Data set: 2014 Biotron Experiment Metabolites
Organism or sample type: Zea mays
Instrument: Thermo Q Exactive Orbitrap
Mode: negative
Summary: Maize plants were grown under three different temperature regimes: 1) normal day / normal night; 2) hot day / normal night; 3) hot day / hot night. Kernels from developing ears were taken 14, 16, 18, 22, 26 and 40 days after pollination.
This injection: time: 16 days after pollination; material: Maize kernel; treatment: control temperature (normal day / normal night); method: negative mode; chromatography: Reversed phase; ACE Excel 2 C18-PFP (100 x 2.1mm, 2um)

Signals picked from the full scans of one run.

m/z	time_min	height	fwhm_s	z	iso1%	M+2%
374.992	2.33	2.0e5	12	-	-	-
147.030	2.33	1.5e5	12	-	-	-
567.915	2.33	8.8e4	107	-	-	-
260.873	2.33	4.1e4	18	-	-	-
125.024	2.33	7.0e4	172	-	-	-
225.952	2.33	4.0e4	4	-	-	-
117.052	2.34	2.2e5	3	-	-	-
110.970	2.35	3.9e5	20	-	-	-
117.033	2.35	3.5e5	8	-	-	-
273.059	2.35	8.7e4	7	-	-	-
362.988	2.35	6.1e4	4	-	-	-
193.035	2.35	5.1e4	93	-	-	-
384.947	2.35	3.8e4	9	-	-	-
118.025	2.35	3.8e4	4	-	-	-
229.999	2.35	8.5e4	12	-	-	-
178.983	2.35	5.0e4	3	-	-	-
465.019	2.35	4.5e4	5	-	-	-
266.943	2.35	4.3e4	2	-	-	-
508.983	2.35	4.0e4	5	-	-	-
117.006	2.36	4.2e5	6	-	-	-
332.031	2.36	1.5e5	11	-	-	-
368.976	2.36	1.2e5	14	-	-	-
354.013	2.36	5.0e4	8	-	-	-
320.001	2.36	4.5e4	8	-	-	-
232.988	2.36	4.2e4	17	-	-	-
287.074	2.36	3.8e4	8	-	-	-
325.014	2.36	1.8e5	11	-	-	-
459.135	2.36	1.1e5	12	-	-	-
184.994	2.36	5.7e4	4	-	-	-
139.001	2.37	3.8e5	15	-	-	-
117.054	2.37	2.0e5	2	-	-	-
258.959	2.37	1.6e5	17	-	-	-
119.026	2.37	5.5e4	10	-	-	-
100.012	2.37	4.3e4	9	-	-	-
397.036	2.37	3.4e5	9	-	-	-
116.993	2.37	9.1e4	3	-	-	-
398.968	2.37	6.8e4	9	-	-	-
386.942	2.37	6.3e4	12	-	-	-
111.009	2.38	3.1e5	9	-	-	-
180.990	2.38	3.0e5	13	-	-	-
198.953	2.38	3.1e5	13	-	-	-
434.983	2.38	1.7e5	10	-	-	-
356.938	2.38	4.8e4	4	-	-	-
281.014	2.38	4.0e4	4	-	-	-
318.998	2.39	3.7e5	10	-	-	-
214.996	2.39	3.0e5	11	1	4	-
288.965	2.39	2.9e5	10	-	-	-
272.992	2.39	2.7e5	9	-	-	-
318.955	2.39	2.5e5	10	-	-	-
391.020	2.39	1.5e5	8	1	18	-
369.005	2.39	1.4e5	11	1	9	-
259.031	2.39	1.3e5	9	-	-	-
301.995	2.39	7.9e4	12	-	-	-
398.039	2.39	6.4e4	8	1	21	-
295.977	2.39	5.8e4	9	-	-	-
204.993	2.39	4.4e4	12	-	-	-
574.991	2.39	4.1e4	4	-	-	-
310.947	2.39	2.6e5	10	-	-	-
250.978	2.39	2.0e5	18	-	-	-
206.915	2.39	6.8e4	13	-	-	-
334.956	2.39	5.6e4	12	-	-	-
71.013	2.39	4.1e4	40	-	-	-
236.969	2.40	2.1e5	13	-	-	-
413.000	2.40	1.5e5	9	-	-	-
207.992	2.40	8.9e4	23	-	-	-
340.973	2.40	8.2e4	14	-	-	-
197.956	2.40	4.3e4	3	-	-	-
515.000	2.40	4.3e4	2	-	-	-
216.944	2.41	4.7e5	16	-	-	-
294.975	2.41	4.1e5	11	-	-	-
390.986	2.41	1.1e5	6	-	-	-
178.994	2.41	9.5e4	15	-	-	-
456.965	2.41	7.6e4	9	1	35	81
290.967	2.41	7.1e4	13	-	-	-
223.956	2.41	6.5e4	11	-	-	-
214.948	2.41	4.6e4	7	-	-	-
320.998	2.41	4.1e4	5	-	-	-
231.012	2.41	4.0e4	2	-	-	-
306.926	2.41	1.2e5	225	-	-	-
314.987	2.41	9.0e4	11	-	-	-
260.934	2.41	6.9e4	9	-	-	-
268.942	2.41	4.5e4	8	-	-	-
226.949	2.41	4.3e4	13	-	-	-
127.004	2.41	4.3e4	5	-	-	-
273.022	2.41	3.8e4	5	-	-	-
441.000	2.42	1.2e5	10	-	-	-
258.950	2.42	7.1e4	12	-	-	-
88.996	2.42	3.8e4	4	-	-	-
174.978	2.42	3.8e5	19	-	-	-
96.960	2.42	3.3e5	4	-	-	-
419.018	2.42	1.6e5	9	1	17	-
296.973	2.42	1.2e5	9	-	-	-
376.987	2.42	9.7e4	11	-	-	-
222.956	2.42	7.3e4	12	-	-	-
384.969	2.42	6.0e4	7	-	-	-
313.017	2.42	5.9e4	5	-	-	-
450.955	2.42	5.6e4	9	-	-	-
257.947	2.42	4.8e4	12	-	-	-
129.019	2.43	3.9e5	21	-	-	-
246.977	2.43	1.8e5	16	-	-	-
273.001	2.43	7.3e4	9	-	-	-
201.997	2.43	6.8e4	16	-	-	-
378.935	2.43	6.5e4	10	-	-	-
226.995	2.43	5.0e4	11	-	-	-
282.916	2.43	4.9e4	13	-	-	-
268.915	2.43	3.8e4	5	-	-	-
103.040	2.43	1.2e5	11	-	-	-
186.010	2.44	1.9e5	16	-	-	-
174.012	2.44	7.0e4	9	-	-	-
110.025	2.44	5.1e4	94	-	-	-
527.969	2.44	4.4e4	10	-	-	-
362.963	2.45	9.9e4	13	-	-	-
176.975	2.46	1.3e5	19	-	-	-
292.939	2.46	7.9e4	20	-	-	-
214.948	2.46	4.2e4	5	-	-	-
96.960	2.47	3.1e5	20	-	-	-
117.033	2.47	1.6e5	4	-	-	-
117.052	2.47	1.1e5	3	-	-	-
360.926	2.47	4.6e4	16	-	-	-
268.959	2.48	3.7e5	24	-	-	-
284.931	2.48	1.2e5	20	-	-	-
274.976	2.48	3.3e5	21	-	-	-
187.011	2.48	4.5e4	16	-	-	-
196.960	2.49	9.2e4	24	-	-	-
90.992	2.49	5.9e4	1	-	-	-
336.946	2.51	1.2e5	19	-	-	-
252.994	2.51	1.2e5	19	-	-	-
264.947	2.51	5.4e4	11	-	-	-
342.964	2.52	9.2e4	24	-	-	-
404.933	2.52	4.7e4	18	-	-	-
116.987	2.52	3.9e4	2	-	-	-
117.005	2.53	8.4e4	7	-	-	-
348.976	2.53	4.4e4	13	-	-	-
352.919	2.53	4.4e4	17	-	-	-
127.003	2.54	4.1e4	3	-	-	-
117.054	2.56	4.6e4	4	-	-	-
182.991	2.57	3.8e4	21	-	-	-
117.033	2.57	6.5e4	6	-	-	-
102.956	2.58	1.9e5	7	-	-	-
215.033	2.59	5.6e4	15	-	-	-
276.017	2.60	6.1e4	9	-	-	-
284.025	2.61	4.8e4	10	-	-	-
455.102	2.63	5.5e4	33	-	-	-
189.040	2.64	7.9e4	15	-	-	-
151.026	2.64	1.9e5	12	-	-	-
111.009	2.64	1.2e5	2	-	-	-
388.117	2.66	4.1e4	27	-	-	-
197.963	2.67	4.2e4	24	-	-	-
112.999	2.72	5.1e5	315	-	-	-
111.009	2.73	9.8e4	2	-	-	-
127.004	2.76	4.0e4	15	-	-	-
99.008	2.80	1.4e5	109	-	-	-
98.024	2.80	8.9e4	235	-	-	-
96.960	2.80	2.9e5	2	-	-	-
330.060	2.81	4.5e4	20	-	-	-
122.025	2.82	4.3e4	149	-	-	-
279.038	2.83	1.0e5	19	-	-	-
78.958	2.84	4.3e4	28	-	-	-
357.055	2.86	7.2e4	19	-	-	-
111.009	2.87	7.4e4	3	-	-	-
204.088	2.87	4.1e4	15	-	-	-
295.103	2.88	4.2e4	20	-	-	-
164.947	2.91	1.1e5	305	-	-	-
111.009	2.93	7.0e4	10	-	-	-
244.065	2.94	7.0e4	18	-	-	-
178.977	2.98	1.2e5	278	-	-	-
333.057	2.98	5.9e4	17	-	-	-
379.036	2.99	5.1e4	18	-	-	-
289.067	3.00	5.0e5	18	-	-	-
311.050	3.01	9.1e4	17	1	17	-
96.960	3.02	2.5e5	54	-	-	-
290.071	3.03	5.9e4	18	-	-	-
205.023	3.03	4.2e4	10	-	-	-
137.036	3.06	4.3e5	15	1	7	-
115.040	3.09	2.5e5	24	-	-	-
112.982	3.09	5.0e4	15	-	-	-
183.027	3.12	6.5e4	17	-	-	-
150.983	3.12	3.9e4	122	-	-	-
139.003	3.17	4.6e4	5	-	-	-
146.961	3.18	1.8e5	68	-	-	-
111.009	3.18	6.4e4	8	-	-	-
171.941	3.24	7.2e4	263	-	-	-
174.012	3.28	4.9e4	13	-	-	-
85.029	3.29	8.1e4	14	-	-	-
330.965	3.29	4.2e4	12	-	-	-
262.978	3.30	1.4e5	13	-	-	-
78.958	3.30	3.9e4	112	-	-	-
111.009	3.32	7.3e4	10	-	-	-
157.014	3.33	6.2e4	16	-	-	-
90.993	3.33	5.4e4	3	-	-	-
194.991	3.34	2.1e5	14	-	-	-
256.961	3.34	5.2e4	13	-	-	-
240.996	3.35	8.5e4	15	-	-	-
175.024	3.36	2.7e5	16	1	8	-
219.014	3.37	1.0e5	16	-	-	-
111.009	3.37	6.7e4	2	-	-	-
298.069	3.39	7.3e4	23	-	-	-
321.049	3.39	6.2e4	29	-	-	-
111.008	3.40	6.8e4	3	-	-	-
204.051	3.44	7.6e4	16	-	-	-
